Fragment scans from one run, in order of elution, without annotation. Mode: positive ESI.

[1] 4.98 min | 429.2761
(106.024,692)
(111.040,634)
(185.085,711)
(243.135,653)
(269.141,634)
(365.117,672)
(387.232,999)
(409.222,692)
(418.190,634)
(419.727,807)

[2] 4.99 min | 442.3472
(203.035,257)
(253.183,265)
(268.266,257)
(291.007,265)
(322.274,265)
(340.320,462)
(341.339,242)
(355.140,303)
(440.339,416)
(442.353,999)

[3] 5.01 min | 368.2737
(175.115,780)
(187.093,951)
(207.171,780)
(215.099,926)
(226.066,877)
(255.110,804)
(259.150,804)
(269.080,951)
(290.155,804)
(366.203,999)

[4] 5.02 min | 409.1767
(104.027,206)
(118.042,999)
(120.038,357)
(145.065,160)
(293.209,147)
(306.163,282)
(308.159,160)
(398.187,134)
(407.215,144)
(409.182,508)

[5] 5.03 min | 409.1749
(104.025,505)
(118.041,999)
(120.037,346)
(183.080,124)
(232.941,225)
(306.160,490)
(307.159,148)
(308.158,167)
(333.128,159)
(377.137,152)

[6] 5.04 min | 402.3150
(112.127,145)
(183.070,128)
(241.224,128)
(313.116,158)
(332.093,145)
(359.669,132)
(362.155,154)
(383.245,141)
(389.390,171)
(402.318,999)

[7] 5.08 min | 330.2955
(113.057,231)
(175.149,243)
(228.224,179)
(264.271,606)
(278.283,191)
(292.262,219)
(294.278,999)
(295.283,347)
(312.288,243)
(314.164,185)

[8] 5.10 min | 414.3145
(109.101,788)
(157.046,788)
(197.109,788)
(208.076,788)
(259.089,841)
(263.079,973)
(264.133,999)
(285.186,973)
(310.276,867)
(380.194,894)

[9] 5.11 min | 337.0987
(147.079,749)
(149.096,874)
(177.047,699)
(211.061,924)
(214.102,724)
(216.140,824)
(246.907,999)
(291.163,724)
(309.115,724)
(335.291,774)

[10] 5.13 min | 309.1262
(107.085,121)
(189.043,111)
(238.109,111)
(247.067,104)
(263.075,148)
(277.112,135)
(283.105,94)
(297.054,104)
(307.142,94)
(309.129,999)

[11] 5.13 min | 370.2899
(85.028,208)
(144.105,60)
(209.191,56)
(244.077,63)
(249.191,67)
(263.086,57)
(311.220,105)
(365.247,57)
(368.282,186)
(370.295,999)

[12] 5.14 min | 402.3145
(80.055,278)
(85.028,999)
(111.094,287)
(162.128,365)
(181.089,321)
(186.095,304)
(239.131,339)
(246.910,330)
(249.103,313)
(336.295,295)

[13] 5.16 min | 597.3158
(181.044,507)
(209.053,417)
(221.048,462)
(265.141,432)
(359.152,402)
(409.190,492)
(421.962,417)
(510.368,715)
(590.810,656)
(595.341,999)

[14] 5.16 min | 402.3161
(81.070,214)
(192.122,207)
(233.087,248)
(236.150,207)
(244.074,227)
(270.125,214)
(362.117,207)
(383.268,262)
(400.310,269)
(402.318,999)

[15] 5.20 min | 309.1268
(137.134,284)
(161.996,192)
(223.162,348)
(259.163,211)
(268.266,541)
(279.092,229)
(309.127,999)

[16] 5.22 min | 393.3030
(126.051,73)
(268.262,97)
(270.272,26)
(290.244,77)
(291.247,27)
(292.247,26)
(335.304,290)
(336.303,35)
(391.307,17)
(393.309,999)

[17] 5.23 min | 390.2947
(95.082,122)
(268.261,999)
(269.266,150)
(287.238,144)
(290.245,445)
(298.202,154)
(322.932,144)
(335.306,468)
(383.307,141)
(388.271,150)

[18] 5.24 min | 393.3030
(126.053,72)
(144.102,20)
(268.263,101)
(269.267,60)
(290.246,135)
(291.247,21)
(331.270,22)
(335.302,207)
(336.307,40)
(393.308,999)

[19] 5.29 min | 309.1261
(137.008,64)
(149.098,62)
(193.122,64)
(241.037,64)
(260.118,60)
(273.177,77)
(290.893,57)
(293.212,60)
(301.170,77)
(309.130,999)

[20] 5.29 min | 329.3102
(111.119,127)
(113.057,145)
(147.082,127)
(152.962,127)
(191.019,136)
(213.097,136)
(227.923,127)
(263.072,154)
(268.263,999)
(269.268,235)

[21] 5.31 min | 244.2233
(109.100,18)
(109.144,18)
(113.061,23)
(182.071,24)
(183.170,48)
(223.108,27)
(226.217,65)
(227.200,105)
(227.224,19)
(244.227,999)

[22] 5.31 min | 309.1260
(94.040,106)
(127.116,99)
(193.108,120)
(257.067,78)
(268.210,96)
(280.193,110)
(289.103,96)
(307.181,89)
(307.258,81)
(309.130,999)

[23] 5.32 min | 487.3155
(203.143,423)
(209.049,423)
(213.129,487)
(228.130,346)
(244.230,781)
(265.140,359)
(281.164,346)
(412.341,346)
(445.280,999)
(485.277,512)

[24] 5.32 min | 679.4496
(165.127,143)
(209.185,126)
(290.012,130)
(331.806,130)
(409.274,163)
(436.259,143)
(666.995,151)
(675.358,139)
(677.366,143)
(679.459,999)

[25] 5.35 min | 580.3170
(89.060,87)
(180.072,76)
(185.123,76)
(335.216,121)
(336.174,78)
(337.103,999)
(338.107,397)
(343.129,82)
(354.753,82)
(373.090,74)

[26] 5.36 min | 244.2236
(93.072,120)
(95.092,157)
(149.096,125)
(179.152,110)
(183.178,146)
(208.943,115)
(215.120,261)
(226.215,131)
(227.197,225)
(244.228,999)

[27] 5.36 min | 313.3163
(85.063,13)
(99.080,12)
(105.033,93)
(106.041,23)
(148.995,19)
(149.060,999)
(150.063,62)
(268.262,168)
(269.267,72)
(313.321,212)

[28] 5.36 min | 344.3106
(109.100,201)
(240.230,294)
(241.175,182)
(278.281,490)
(290.287,322)
(307.290,313)
(308.295,999)
(309.296,285)
(326.308,187)
(344.315,583)

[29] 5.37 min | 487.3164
(149.060,217)
(155.068,224)
(326.222,244)
(333.678,370)
(334.099,999)
(335.109,258)
(352.182,217)
(356.222,238)
(438.250,224)
(445.276,258)

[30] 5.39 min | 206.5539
(94.006,83)
(105.034,999)
(106.035,108)
(149.006,99)
(160.990,74)
(179.001,151)
(179.997,86)
(195.044,173)
(197.013,225)
(204.056,102)

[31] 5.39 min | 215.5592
(105.016,228)
(105.032,999)
(106.038,205)
(160.989,285)
(179.000,160)
(195.051,166)
(197.013,234)
(197.053,183)
(203.203,205)
(213.944,171)

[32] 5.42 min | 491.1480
(105.032,329)
(149.059,185)
(197.005,73)
(285.061,74)
(334.095,999)
(335.099,186)
(371.079,115)
(475.109,192)
(476.098,105)
(477.100,87)

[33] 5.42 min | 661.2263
(239.134,256)
(257.142,131)
(275.148,294)
(293.157,140)
(337.103,321)
(345.324,140)
(347.118,357)
(365.122,140)
(383.142,140)
(661.235,999)

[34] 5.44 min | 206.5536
(104.952,243)
(105.033,999)
(107.041,302)
(160.991,260)
(179.000,353)
(179.042,235)
(195.978,143)
(197.013,218)
(198.010,151)
(204.055,311)

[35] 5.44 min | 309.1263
(95.082,108)
(173.147,156)
(183.175,105)
(195.151,95)
(223.108,85)
(229.148,102)
(285.062,85)
(297.102,115)
(307.297,91)
(309.129,999)

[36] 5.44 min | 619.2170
(215.021,251)
(267.057,283)
(305.178,226)
(327.054,320)
(353.133,421)
(369.157,251)
(371.084,346)
(469.046,811)
(471.049,264)
(619.226,999)

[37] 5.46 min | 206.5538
(105.033,999)
(105.050,269)
(170.958,235)
(178.997,174)
(185.102,321)
(197.012,330)

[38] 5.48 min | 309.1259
(142.939,280)
(155.123,165)
(169.194,170)
(209.018,140)
(247.104,180)
(291.192,155)
(293.137,150)
(294.161,150)
(307.175,220)
(309.128,999)

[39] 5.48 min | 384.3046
(85.031,803)
(220.105,803)
(223.204,803)
(226.131,826)
(275.153,999)
(323.226,695)
(325.240,695)
(341.135,999)
(365.131,869)
(366.271,739)

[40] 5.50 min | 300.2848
(104.074,47)
(212.220,56)
(236.235,44)
(252.269,73)
(264.264,55)
(280.117,69)
(282.279,431)
(283.282,211)
(285.220,45)
(300.289,999)

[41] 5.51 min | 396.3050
(97.101,93)
(135.117,106)
(144.100,150)
(147.121,96)
(148.115,101)
(259.142,104)
(333.714,101)
(337.235,142)
(380.118,127)
(396.309,999)

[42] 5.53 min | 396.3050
(85.028,158)
(257.981,112)
(335.185,109)
(337.225,127)
(337.236,140)
(344.873,102)
(359.235,109)
(394.235,102)
(394.310,112)
(396.310,999)

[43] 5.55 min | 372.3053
(85.029,36)
(95.084,23)
(211.207,27)
(261.132,18)
(268.263,226)
(268.318,18)
(269.267,29)
(313.239,50)
(356.324,17)
(372.311,999)

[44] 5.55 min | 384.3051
(85.028,286)
(223.206,145)
(282.280,345)
(283.282,177)
(325.239,365)
(356.718,131)
(359.143,135)
(364.136,122)
(369.269,138)
(384.310,999)

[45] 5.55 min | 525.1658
(119.086,116)
(149.098,98)
(191.143,105)
(212.058,116)
(266.105,98)
(267.152,109)
(337.209,105)
(429.229,131)
(495.341,101)
(525.172,999)

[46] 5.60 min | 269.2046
(120.090,98)
(183.102,61)
(184.138,101)
(226.045,61)
(235.199,68)
(249.134,117)
(269.208,999)

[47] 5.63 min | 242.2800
(83.093,127)
(173.117,127)
(175.033,178)
(192.086,229)
(207.176,185)
(217.046,121)
(242.284,999)

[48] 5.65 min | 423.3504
(116.079,231)
(133.084,201)
(134.999,231)
(163.110,274)
(173.152,432)
(177.166,219)
(243.122,201)
(320.295,999)
(321.293,335)
(423.351,311)

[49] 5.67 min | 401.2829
(145.000,40)
(161.049,40)
(214.888,47)
(260.909,42)
(362.211,37)
(373.675,62)
(384.777,39)
(399.200,49)
(399.323,104)
(401.287,999)

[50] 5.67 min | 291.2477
(89.061,638)
(95.088,389)
(108.076,342)
(133.085,500)
(133.090,647)
(141.103,351)
(151.096,999)
(221.086,314)
(242.899,324)
(291.246,407)

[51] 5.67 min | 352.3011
(111.975,155)
(133.097,200)
(141.160,164)
(195.122,155)
(196.131,142)
(208.089,138)
(223.134,115)
(335.282,999)
(336.827,178)
(337.275,120)

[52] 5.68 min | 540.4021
(126.108,306)
(158.123,306)
(215.162,477)
(227.093,342)
(267.073,342)
(291.217,378)
(379.297,324)
(492.702,324)
(516.508,360)
(523.380,999)

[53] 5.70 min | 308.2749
(89.079,213)
(133.091,238)
(151.098,341)
(152.095,195)
(169.096,183)
(253.021,177)
(253.186,165)
(291.085,219)
(291.253,999)
(292.252,341)

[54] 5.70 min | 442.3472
(85.028,130)
(124.074,98)
(177.116,113)
(194.106,104)
(273.243,104)
(404.214,110)
(423.333,160)
(426.317,104)
(440.299,107)
(442.350,999)

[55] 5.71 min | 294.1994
(105.033,731)
(109.099,852)
(110.106,658)
(152.075,999)
(169.101,633)
(231.172,950)
(258.211,561)
(277.211,584)
(283.815,633)
(292.248,975)

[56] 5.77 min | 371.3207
(101.021,195)
(247.151,245)
(263.234,182)
(268.263,999)
(269.261,735)
(311.160,232)
(349.202,276)
(352.193,251)
(355.339,226)
(360.005,239)

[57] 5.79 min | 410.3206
(97.099,75)
(109.107,80)
(149.137,68)
(221.227,93)
(231.211,73)
(255.148,83)
(351.251,123)
(352.260,135)
(385.169,90)
(410.325,999)

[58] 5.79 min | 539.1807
(97.059,731)
(125.061,999)
(169.044,975)
(177.115,707)
(216.105,804)
(227.060,731)
(329.058,756)
(379.223,780)
(536.999,780)
(537.345,901)

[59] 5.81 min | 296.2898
(149.132,49)
(155.145,42)
(182.093,69)
(223.078,71)
(239.229,56)
(239.253,54)
(243.172,49)
(260.938,98)
(285.135,34)
(296.294,999)

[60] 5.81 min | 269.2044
(95.086,881)
(109.095,881)
(123.111,881)
(151.150,911)
(160.047,969)
(177.166,881)
(206.043,911)
(223.173,940)
(226.134,999)
(245.148,999)

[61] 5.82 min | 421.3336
(103.073,116)
(126.051,119)
(147.074,106)
(304.184,106)
(318.280,225)
(321.127,129)
(363.333,410)
(369.138,182)
(405.169,374)
(421.339,999)

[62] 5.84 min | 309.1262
(85.104,270)
(99.115,188)
(112.077,143)
(123.118,248)
(127.150,180)
(142.943,225)
(205.163,180)
(240.997,180)
(291.254,210)
(309.130,999)

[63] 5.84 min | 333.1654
(123.109,211)
(133.085,174)
(133.104,248)
(149.056,174)
(171.059,217)
(234.869,180)
(253.213,999)
(254.218,428)
(263.037,186)
(315.167,211)

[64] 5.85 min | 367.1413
(243.162,545)
(259.165,454)
(261.175,568)
(273.000,409)
(285.172,443)
(287.189,999)
(288.191,443)
(305.198,590)
(349.129,397)
(367.146,851)

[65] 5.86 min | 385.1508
(103.077,230)
(195.106,230)
(241.145,315)
(259.157,214)
(287.189,256)
(305.201,219)
(367.146,999)
(368.153,214)
(383.213,198)
(385.154,700)

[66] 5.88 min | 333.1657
(149.056,201)
(153.130,218)
(170.040,193)
(179.037,177)
(195.123,185)
(253.213,999)
(254.218,242)
(292.193,185)
(312.165,185)
(331.209,242)

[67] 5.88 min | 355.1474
(113.061,173)
(187.145,162)
(202.171,195)
(240.098,173)
(288.177,162)
(296.289,223)
(331.208,167)
(343.177,179)
(353.233,223)
(355.152,999)

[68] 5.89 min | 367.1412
(223.134,146)
(238.223,154)
(259.158,197)
(265.082,146)
(287.190,253)
(305.202,523)
(349.181,146)
(350.189,146)
(365.137,999)
(367.146,493)

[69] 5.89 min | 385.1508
(225.147,367)
(241.146,324)
(243.163,340)
(261.170,276)
(287.191,462)
(305.201,292)
(349.137,218)
(367.146,999)
(367.274,218)
(385.154,733)

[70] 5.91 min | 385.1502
(243.160,270)
(248.113,204)
(261.167,204)
(270.174,193)
(282.261,199)
(287.188,453)
(305.204,458)
(323.211,188)
(349.140,188)
(367.146,999)

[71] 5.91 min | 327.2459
(99.115,543)
(117.056,478)
(147.108,521)
(214.093,608)
(231.233,912)
(261.228,543)
(296.296,651)
(297.188,999)
(306.178,630)
(325.230,717)

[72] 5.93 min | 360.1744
(96.093,135)
(105.034,283)
(121.032,163)
(135.119,197)
(137.141,144)
(163.074,999)
(164.078,259)
(229.073,192)
(266.046,187)
(358.299,221)

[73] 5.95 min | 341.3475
(105.034,67)
(137.136,34)
(154.937,37)
(163.075,222)
(164.078,57)
(240.230,72)
(296.295,720)
(297.299,190)
(298.302,49)
(341.352,999)

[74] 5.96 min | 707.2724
(165.136,103)
(241.152,108)
(365.135,999)
(366.139,252)
(367.146,98)
(393.162,88)
(399.178,179)
(400.176,161)
(624.402,86)
(644.399,103)

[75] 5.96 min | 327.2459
(119.162,99)
(155.038,137)
(157.086,103)
(169.204,114)
(221.164,99)
(273.168,118)
(308.293,107)
(312.204,107)
(325.284,99)
(327.249,999)

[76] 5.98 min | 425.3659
(113.131,25)
(171.056,23)
(175.031,23)
(263.089,33)
(294.278,39)
(322.310,999)
(323.312,238)
(324.313,46)
(345.187,26)
(405.160,30)

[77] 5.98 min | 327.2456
(97.097,115)
(189.100,99)
(231.227,107)
(265.212,71)
(280.304,91)
(288.183,155)
(310.300,79)
(325.191,71)
(325.234,91)
(327.250,999)

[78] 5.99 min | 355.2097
(89.059,59)
(107.071,999)
(108.071,54)
(125.083,49)
(169.016,43)
(186.989,44)
(187.026,186)
(265.248,50)
(275.261,165)
(353.149,49)

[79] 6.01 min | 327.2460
(169.197,85)
(171.114,80)
(292.288,63)
(293.304,58)
(310.261,63)
(310.308,268)
(311.309,93)
(325.230,117)
(325.273,73)
(327.250,999)

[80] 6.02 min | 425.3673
(86.038,32)
(215.023,39)
(235.929,31)
(322.310,999)
(323.313,239)
(324.316,66)
(363.266,33)
(364.201,32)
(406.161,56)
(411.168,39)

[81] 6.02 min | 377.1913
(217.081,57)
(247.240,64)
(265.251,139)
(266.264,109)
(269.125,73)
(297.192,76)
(297.241,999)
(298.241,252)
(298.275,83)
(377.189,82)

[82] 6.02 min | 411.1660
(225.153,880)
(231.127,451)
(241.148,623)
(243.162,666)
(331.218,924)
(349.229,999)
(393.161,655)
(393.318,526)
(394.162,612)
(400.033,419)

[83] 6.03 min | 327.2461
(100.049,78)
(109.101,76)
(135.124,94)
(169.160,71)
(293.216,66)
(309.241,76)
(310.251,68)
(310.309,192)
(322.796,71)
(327.250,999)

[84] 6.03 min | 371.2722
(107.072,155)
(107.093,142)
(268.262,560)
(268.315,164)
(269.187,138)
(269.266,198)
(275.251,237)
(291.238,146)
(337.164,215)
(371.275,999)

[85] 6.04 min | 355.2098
(85.109,52)
(89.062,114)
(91.079,55)
(107.070,999)
(167.126,48)
(187.026,242)
(187.077,57)
(264.020,65)
(275.259,179)
(319.271,49)

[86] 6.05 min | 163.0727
(98.960,74)
(105.033,999)
(106.035,125)
(132.973,95)
(163.076,959)

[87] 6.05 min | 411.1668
(243.161,150)
(269.178,57)
(313.186,58)
(331.217,94)
(332.221,89)
(349.225,77)
(393.167,121)
(395.209,70)
(408.735,61)
(411.172,999)

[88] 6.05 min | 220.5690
(90.978,254)
(105.032,999)
(106.038,254)
(160.991,533)
(163.076,339)
(179.000,517)
(196.947,220)
(197.010,313)
(209.061,245)
(210.027,262)

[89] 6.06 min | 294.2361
(83.088,306)
(93.067,350)
(111.046,197)
(133.109,226)
(175.149,204)
(179.138,204)
(215.023,211)
(259.224,211)
(277.215,408)
(294.239,999)

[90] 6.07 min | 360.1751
(105.034,212)
(106.037,35)
(163.075,999)
(163.101,50)
(163.138,26)
(164.079,197)
(165.077,28)
(197.016,24)
(245.061,24)
(301.113,35)

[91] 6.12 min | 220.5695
(105.033,999)
(106.042,168)
(178.999,229)
(209.067,183)
(215.021,579)
(218.065,236)
(219.031,137)
(219.051,145)

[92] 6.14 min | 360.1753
(105.032,177)
(106.036,35)
(163.074,999)
(163.148,46)
(164.078,139)
(313.095,28)
(343.156,57)
(344.103,28)
(344.171,31)
(358.156,29)

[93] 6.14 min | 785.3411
(363.251,33)
(367.258,40)
(407.270,48)
(443.205,999)
(444.206,219)
(445.204,107)
(487.231,542)
(488.237,98)
(489.228,104)
(783.394,35)

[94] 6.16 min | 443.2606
(89.060,71)
(175.131,38)
(177.110,95)
(195.123,297)
(213.167,41)
(257.250,66)
(363.251,92)
(363.311,999)
(364.314,341)
(379.232,39)

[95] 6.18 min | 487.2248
(142.941,20)
(180.067,16)
(240.166,18)
(346.665,18)
(367.281,30)
(383.279,21)
(407.339,51)
(408.336,24)
(485.211,27)
(487.231,999)

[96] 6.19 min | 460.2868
(89.058,150)
(97.062,109)
(133.087,112)
(195.121,167)
(338.973,109)
(363.310,999)
(364.308,167)
(380.344,252)
(382.345,109)
(405.272,109)

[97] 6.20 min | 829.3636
(419.269,89)
(443.215,71)
(460.013,77)
(481.215,69)
(487.233,813)
(488.240,195)
(489.231,232)
(531.259,999)
(532.262,288)
(533.255,146)

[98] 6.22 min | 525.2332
(225.155,144)
(233.071,119)
(287.188,120)
(331.214,119)
(375.241,144)
(419.267,154)
(443.331,120)
(444.336,135)
(445.285,306)
(525.238,999)

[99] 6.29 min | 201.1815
(81.074,284)
(89.058,207)
(101.059,307)
(103.076,238)
(107.084,200)
(135.115,300)
(137.965,200)
(151.121,230)
(191.163,269)
(201.183,999)

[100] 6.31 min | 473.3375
(93.068,76)
(123.043,73)
(297.181,107)
(313.194,79)
(335.130,82)
(336.221,76)
(434.821,101)
(437.299,73)
(471.337,82)
(473.343,999)

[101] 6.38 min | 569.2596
(171.038,105)
(207.055,165)
(228.146,105)
(233.068,184)
(267.126,130)
(297.989,120)
(313.204,108)
(349.224,120)
(489.312,197)
(569.263,999)

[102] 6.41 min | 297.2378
(93.068,226)
(107.086,226)
(153.128,248)
(161.099,241)
(183.027,233)
(183.136,401)
(184.148,292)
(251.241,357)
(279.235,999)
(297.242,460)

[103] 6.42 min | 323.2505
(97.089,491)
(97.107,666)
(111.113,579)
(139.107,579)
(149.159,561)
(212.212,456)
(265.244,456)
(283.260,999)
(303.181,438)
(321.724,473)

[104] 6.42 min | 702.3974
(115.082,25)
(233.072,39)
(277.085,27)
(319.285,30)
(577.365,29)
(587.412,33)
(605.424,999)
(606.426,441)
(607.433,82)
(685.380,29)

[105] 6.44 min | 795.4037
(465.329,15)
(631.447,19)
(675.464,114)
(676.467,75)
(677.473,15)
(693.477,16)
(694.474,76)
(695.480,24)
(793.472,21)
(795.414,999)

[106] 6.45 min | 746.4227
(233.071,39)
(278.096,37)
(303.115,39)
(449.370,39)
(631.436,53)
(649.451,999)
(649.543,39)
(650.454,523)
(651.456,114)
(666.414,46)

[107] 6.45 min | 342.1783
(163.079,615)
(215.038,596)
(240.114,826)
(240.234,999)
(245.058,615)
(259.175,634)
(279.208,538)
(296.295,538)
(297.058,519)
(323.211,538)

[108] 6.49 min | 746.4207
(189.041,84)
(214.104,58)
(233.071,89)
(277.110,65)
(320.125,53)
(443.202,66)
(649.448,999)
(650.453,526)
(651.459,128)
(729.408,77)

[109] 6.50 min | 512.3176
(133.088,241)
(211.131,143)
(375.193,152)
(413.187,161)
(429.320,187)
(430.317,321)
(437.258,152)
(440.278,196)
(509.954,183)
(512.324,999)

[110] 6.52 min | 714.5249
(133.082,319)
(157.122,907)
(215.166,537)
(268.086,353)
(318.204,294)
(362.128,285)
(541.331,277)
(558.300,285)
(699.508,579)
(714.535,999)

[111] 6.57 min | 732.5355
(117.089,143)
(133.086,256)
(169.199,123)
(177.113,299)
(257.231,139)
(649.439,143)
(715.520,232)
(716.521,279)
(730.417,173)
(732.544,999)

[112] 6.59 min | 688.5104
(89.061,90)
(97.103,85)
(133.085,217)
(161.122,97)
(177.113,150)
(213.225,85)
(336.225,110)
(619.434,142)
(671.487,150)
(688.520,999)

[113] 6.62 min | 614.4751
(145.103,132)
(173.153,330)
(175.136,125)
(181.124,136)
(231.196,165)
(298.174,132)
(371.181,132)
(597.455,275)
(598.457,162)
(614.482,999)

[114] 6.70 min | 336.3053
(89.058,171)
(133.065,171)
(133.089,176)
(151.095,641)
(152.098,246)
(184.081,214)
(279.161,160)
(307.168,187)
(319.284,999)
(320.288,208)

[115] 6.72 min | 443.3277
(179.066,51)
(231.034,51)
(245.233,40)
(259.032,121)
(294.110,57)
(315.095,96)
(333.101,95)
(343.154,64)
(389.171,145)
(443.334,999)

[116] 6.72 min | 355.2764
(165.136,999)
(165.162,878)
(194.051,697)
(215.117,817)
(246.147,726)
(255.177,757)
(276.271,757)
(338.299,757)
(340.354,787)
(353.180,787)

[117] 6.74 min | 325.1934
(145.101,697)
(155.130,882)
(176.012,488)
(195.012,882)
(213.164,465)
(265.254,697)
(286.307,674)
(302.177,465)
(307.259,720)
(323.337,999)

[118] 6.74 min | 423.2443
(152.995,220)
(162.982,181)
(180.987,999)
(181.995,174)
(199.003,181)
(237.053,644)
(293.116,517)
(311.128,293)
(324.322,201)
(367.193,586)

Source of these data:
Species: Homo sapiens
Instrument: maXis
Run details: material: skin swab, armpit; time: Week 4; clinical group: healthy; method: reverse phase C18, positive ESI, Maxis Impact II
Title: Lululemon clothes study
MassIVE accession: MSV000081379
